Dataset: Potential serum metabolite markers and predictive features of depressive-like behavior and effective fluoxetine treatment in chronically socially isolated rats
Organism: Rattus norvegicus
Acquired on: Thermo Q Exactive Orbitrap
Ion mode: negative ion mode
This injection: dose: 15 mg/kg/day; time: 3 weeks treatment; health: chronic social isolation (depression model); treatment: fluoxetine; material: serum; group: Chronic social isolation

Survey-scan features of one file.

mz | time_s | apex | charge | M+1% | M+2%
159.8798 | 892 | 7.9e3 | - | - | -
75.0090 | 895 | 3.8e5 | - | - | -
201.1364 | 895 | 3.6e5 | 1 | 8 | -
269.1230 | 895 | 1.7e4 | - | - | -
240.9111 | 895 | 9.3e3 | - | - | -
165.0314 | 895 | 7.8e3 | - | - | -
174.0569 | 895 | 7.4e3 | - | - | -
172.9865 | 895 | 7.3e3 | - | - | -
126.9372 | 899 | 3.0e5 | - | - | -
116.9085 | 899 | 1.6e5 | - | - | -
118.9054 | 899 | 1.5e5 | - | - | -
112.9387 | 899 | 1.1e5 | - | - | -
162.8950 | 899 | 2.7e4 | - | - | -
169.9056 | 899 | 1.6e4 | - | - | -
123.9477 | 899 | 1.1e4 | - | - | -
108.0468 | 899 | 1.1e4 | - | - | -
158.8478 | 899 | 1.0e4 | - | - | -
383.0060 | 899 | 8.6e3 | - | - | -
237.0620 | 899 | 8.1e3 | - | - | -
187.8617 | 902 | 3.5e4 | - | - | -
135.9722 | 902 | 2.8e4 | - | - | -
631.8057 | 902 | 1.1e4 | - | - | -
338.9792 | 902 | 1.0e4 | - | - | -
185.8462 | 902 | 9.5e3 | - | - | -
146.9671 | 905 | 4.3e5 | - | - | -
121.9454 | 905 | 2.0e4 | - | - | -
213.9112 | 905 | 1.3e4 | - | - | -
182.8974 | 905 | 8.2e3 | - | - | -
175.9696 | 905 | 7.6e3 | - | - | -
146.9398 | 908 | 2.6e5 | - | - | -
195.0894 | 908 | 1.3e5 | - | - | -
130.9848 | 908 | 1.2e5 | 1 | 13 | 18
274.1407 | 908 | 6.7e4 | - | - | -
203.0055 | 908 | 6.0e4 | - | - | -
89.0045 | 908 | 3.5e4 | - | - | -
226.9664 | 908 | 3.4e4 | - | - | -
270.9921 | 908 | 2.3e4 | - | - | -
270.0112 | 908 | 1.6e4 | - | - | -
129.0057 | 908 | 1.6e4 | - | - | -
148.9508 | 908 | 1.4e4 | - | - | -
197.9638 | 908 | 1.4e4 | - | - | -
94.9258 | 908 | 1.3e4 | - | - | -
160.0626 | 908 | 9.7e3 | - | - | -
272.9589 | 908 | 9.4e3 | - | - | -
208.9615 | 908 | 9.0e3 | - | - | -
119.9483 | 912 | 5.1e4 | - | - | -
80.9752 | 912 | 1.9e4 | - | - | -
114.9906 | 912 | 1.3e4 | - | - | -
94.0053 | 912 | 1.3e4 | - | - | -
304.9087 | 912 | 1.1e4 | - | - | -
124.0164 | 912 | 8.6e3 | - | - | -
169.0879 | 912 | 8.3e3 | - | - | -
123.0214 | 912 | 7.8e3 | - | - | -
294.9532 | 912 | 7.8e3 | - | - | -
126.9371 | 915 | 2.9e5 | - | - | -
315.1674 | 915 | 7.2e4 | 1 | 16 | -
217.1197 | 915 | 5.8e4 | - | - | -
223.1093 | 915 | 2.5e4 | - | - | -
172.9950 | 915 | 2.2e4 | - | - | -
211.9140 | 915 | 2.0e4 | - | - | -
171.9873 | 915 | 1.2e4 | - | - | -
77.0156 | 915 | 1.1e4 | - | - | -
94.9815 | 915 | 9.4e3 | - | - | -
226.0838 | 915 | 9.4e3 | - | - | -
178.0447 | 915 | 8.0e3 | - | - | -
306.9192 | 915 | 7.5e3 | - | - | -
125.0369 | 915 | 7.3e3 | - | - | -
121.0723 | 915 | 7.2e3 | - | - | -
174.0028 | 918 | 3.8e5 | 1 | 3 | -
214.1315 | 918 | 6.7e4 | - | - | -
221.0606 | 918 | 6.2e4 | - | - | -
148.9810 | 918 | 2.2e4 | - | - | -
102.9898 | 918 | 1.9e4 | - | - | -
240.9468 | 918 | 1.3e4 | - | - | -
249.0270 | 918 | 1.0e4 | - | - | -
83.0145 | 918 | 8.1e3 | - | - | -
139.0161 | 918 | 7.7e3 | - | - | -
247.0309 | 922 | 1.0e5 | - | - | -
239.0169 | 922 | 8.5e4 | - | - | -
283.1046 | 922 | 4.2e4 | - | - | -
243.0237 | 922 | 3.5e4 | - | - | -
194.1396 | 922 | 3.1e4 | - | - | -
254.1122 | 922 | 3.0e4 | - | - | -
298.1383 | 922 | 1.8e4 | - | - | -
199.0232 | 922 | 1.3e4 | - | - | -
269.0126 | 922 | 1.2e4 | - | - | -
300.1050 | 922 | 8.9e3 | - | - | -
187.1207 | 925 | 7.8e4 | - | - | -
166.0631 | 925 | 1.0e4 | - | - | -
146.9842 | 928 | 4.8e4 | - | - | -
257.1258 | 928 | 3.7e4 | - | - | -
157.0003 | 928 | 3.4e4 | - | - | -
217.0302 | 928 | 1.9e4 | - | - | -
160.9838 | 928 | 1.5e4 | - | - | -
131.0838 | 928 | 1.4e4 | - | - | -
123.0101 | 928 | 7.1e3 | - | - | -
129.0570 | 931 | 4.2e5 | - | - | -
126.9372 | 931 | 3.0e5 | - | - | -
89.0472 | 931 | 7.2e4 | - | - | -
89.0338 | 931 | 5.7e4 | - | - | -
286.1884 | 931 | 4.0e4 | - | - | -
92.9286 | 931 | 2.3e4 | - | - | -
315.0183 | 931 | 1.4e4 | - | - | -
122.0737 | 931 | 1.3e4 | - | - | -
118.9054 | 935 | 1.7e5 | - | - | -
96.9610 | 935 | 9.2e4 | - | - | -
89.0020 | 935 | 5.8e4 | - | - | -
128.8793 | 935 | 2.9e4 | - | - | -
218.9825 | 935 | 1.2e4 | - | - | -
132.8691 | 938 | 3.5e5 | - | - | -
71.0139 | 938 | 1.2e5 | - | - | -
244.1303 | 938 | 1.0e5 | - | - | -
188.9499 | 938 | 5.1e4 | - | - | -
159.9830 | 938 | 2.2e4 | - | - | -
200.1411 | 938 | 1.2e4 | - | - | -
118.0605 | 938 | 1.2e4 | - | - | -
165.0314 | 938 | 9.6e3 | - | - | -
334.8797 | 938 | 7.9e3 | - | - | -
127.0047 | 938 | 7.9e3 | - | - | -
302.1469 | 941 | 7.8e4 | - | - | -
284.1615 | 941 | 4.4e4 | 1 | 15 | -
342.9572 | 941 | 8.8e3 | - | - | -
75.0090 | 945 | 3.5e5 | - | - | -
186.1255 | 945 | 2.7e5 | - | - | -
187.1208 | 945 | 2.3e5 | - | - | -
172.1101 | 945 | 2.3e5 | 1 | 8 | -
145.0994 | 945 | 7.3e4 | - | - | -
89.0346 | 945 | 5.4e4 | - | - | -
255.1077 | 945 | 1.2e4 | - | - | -
163.9092 | 945 | 1.0e4 | - | - | -
152.0363 | 945 | 8.7e3 | - | - | -
116.0447 | 945 | 8.1e3 | - | - | -
178.9212 | 948 | 6.8e4 | - | - | -
126.8823 | 948 | 3.7e4 | - | - | -
170.8718 | 948 | 3.5e4 | - | - | -
216.8944 | 948 | 2.2e4 | - | - | -
170.8341 | 948 | 1.9e4 | - | - | -
197.8904 | 948 | 1.4e4 | - | - | -
187.8617 | 951 | 4.4e5 | - | - | -
101.0254 | 951 | 3.3e5 | - | - | -
164.8370 | 951 | 3.0e5 | - | - | -
189.8588 | 951 | 2.8e5 | - | - | -
91.0293 | 951 | 2.7e5 | - | - | -
231.9319 | 951 | 2.2e5 | - | - | -
98.9567 | 951 | 1.3e5 | - | - | -
159.8796 | 951 | 1.2e5 | - | - | -
216.9098 | 951 | 8.7e4 | - | - | -
141.8691 | 951 | 7.8e4 | - | - | -
161.8767 | 951 | 6.8e4 | - | - | -
158.8477 | 951 | 6.7e4 | - | - | -
164.9483 | 951 | 6.0e4 | - | - | -
214.8805 | 951 | 5.0e4 | - | - | -
183.8489 | 951 | 5.0e4 | - | - | -
143.8662 | 951 | 4.9e4 | - | - | -
191.8558 | 951 | 4.1e4 | - | - | -
186.9302 | 951 | 3.3e4 | - | - | -
166.8341 | 951 | 3.3e4 | - | - | -
160.8978 | 951 | 3.1e4 | - | - | -
196.8855 | 951 | 2.9e4 | - | - | -
185.8461 | 951 | 2.6e4 | - | - | -
336.8586 | 951 | 2.2e4 | - | - | -
180.9184 | 951 | 2.2e4 | - | - | -
97.9604 | 951 | 2.1e4 | - | - | -
208.9741 | 951 | 1.9e4 | - | - | -
152.8961 | 951 | 1.7e4 | - | - | -
154.9198 | 951 | 1.6e4 | - | - | -
197.0229 | 951 | 1.5e4 | - | - | -
181.9386 | 951 | 1.5e4 | - | - | -
94.0054 | 951 | 1.4e4 | - | - | -
77.0157 | 951 | 1.3e4 | - | - | -
149.0253 | 951 | 1.3e4 | - | - | -
254.9167 | 951 | 1.2e4 | - | - | -
63.9926 | 951 | 1.2e4 | - | - | -
270.1458 | 951 | 1.0e4 | - | - | -
186.9346 | 951 | 1.0e4 | - | - | -
241.9164 | 951 | 1.0e4 | - | - | -
168.8371 | 951 | 1.0e4 | - | - | -
175.0256 | 951 | 8.4e3 | - | - | -
136.9110 | 951 | 8.1e3 | - | - | -
129.0400 | 951 | 7.9e3 | - | - | -
172.8311 | 951 | 7.7e3 | - | - | -
176.9258 | 951 | 7.5e3 | - | - | -
274.1407 | 954 | 1.0e5 | - | - | -
203.1044 | 954 | 4.7e4 | - | - | -
72.9932 | 954 | 3.1e4 | - | - | -
214.8977 | 954 | 3.0e4 | - | - | -
172.8686 | 954 | 2.2e4 | - | - | -
188.1241 | 954 | 1.9e4 | - | - | -
229.9373 | 954 | 1.3e4 | - | - | -
260.8730 | 954 | 1.2e4 | - | - | -
224.0415 | 954 | 1.1e4 | - | - | -
171.0672 | 954 | 1.0e4 | - | - | -
75.0089 | 958 | 3.7e5 | - | - | -
154.0630 | 958 | 3.6e5 | - | - | -
126.9372 | 958 | 3.3e5 | - | - | -
89.0159 | 958 | 5.1e4 | - | - | -
112.9911 | 958 | 1.4e4 | - | - | -
176.8440 | 958 | 7.4e3 | - | - | -
89.0096 | 961 | 1.3e4 | - | - | -
137.0366 | 964 | 1.2e5 | - | - | -
